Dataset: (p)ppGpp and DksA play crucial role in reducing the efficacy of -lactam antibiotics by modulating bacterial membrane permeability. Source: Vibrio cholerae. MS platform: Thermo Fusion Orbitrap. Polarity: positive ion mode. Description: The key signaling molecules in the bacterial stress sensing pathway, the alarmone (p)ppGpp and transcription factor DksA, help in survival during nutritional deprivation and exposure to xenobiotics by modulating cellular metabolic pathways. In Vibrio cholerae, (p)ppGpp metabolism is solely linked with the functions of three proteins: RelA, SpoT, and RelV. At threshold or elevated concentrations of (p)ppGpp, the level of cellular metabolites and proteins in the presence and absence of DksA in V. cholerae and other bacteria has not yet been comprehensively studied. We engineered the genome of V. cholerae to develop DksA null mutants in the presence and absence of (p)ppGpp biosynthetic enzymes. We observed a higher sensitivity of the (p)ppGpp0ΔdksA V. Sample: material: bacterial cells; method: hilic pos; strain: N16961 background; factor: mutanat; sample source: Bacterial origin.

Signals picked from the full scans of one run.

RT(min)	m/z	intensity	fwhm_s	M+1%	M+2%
2.26	864.5278	1.2e4	18	-	-
2.26	280.1630	1.2e4	16	-	-
2.26	863.5671	1.2e4	16	-	-
2.26	901.4316	9.6e3	27	-	-
2.26	883.4601	9.2e3	14	-	-
2.26	903.4290	9.1e3	30	-	-
2.26	887.4549	9.0e3	43	-	-
2.26	884.4965	8.9e3	44	-	-
2.26	378.2365	8.4e3	9	-	-
2.26	878.5051	7.7e3	28	-	-
2.26	682.8735	7.5e3	14	-	-
2.26	862.5306	7.3e3	14	-	-
2.26	889.4519	6.6e3	12	-	-
2.26	663.4797	6.0e3	30	-	-
2.26	550.6288	5.6e3	27	-	-
2.26	247.1653	5.1e3	20	-	-
2.29	336.6907	4.1e4	48	-	-
2.29	724.5108	3.5e4	9	53	-
2.29	244.7869	1.9e4	48	-	-
2.29	490.4593	1.9e4	9	-	-
2.29	394.2104	1.8e4	11	-	-
2.29	130.0863	1.8e4	11	-	-
2.29	111.0554	1.4e4	32	-	-
2.29	414.3076	1.2e4	11	-	-
2.29	738.4482	1.2e4	14	-	-
2.29	408.6261	1.1e4	43	-	-
2.29	866.5254	1.0e4	16	-	-
2.29	546.5091	1.0e4	14	-	-
2.29	580.4072	8.9e3	11	-	-
2.29	550.3963	8.8e3	11	-	-
2.29	238.2278	7.9e3	7	-	-
2.29	847.5931	6.9e3	44	-	-
2.29	899.4342	6.0e3	43	-	-
2.32	188.9021	3.3e4	9	-	-
2.32	316.2344	2.9e4	12	-	-
2.32	296.1371	2.8e4	12	-	-
2.32	242.1751	1.6e4	7	-	-
2.32	216.1594	1.2e4	35	-	-
2.32	252.1092	1.1e4	18	-	-
2.32	451.3280	1.0e4	12	-	-
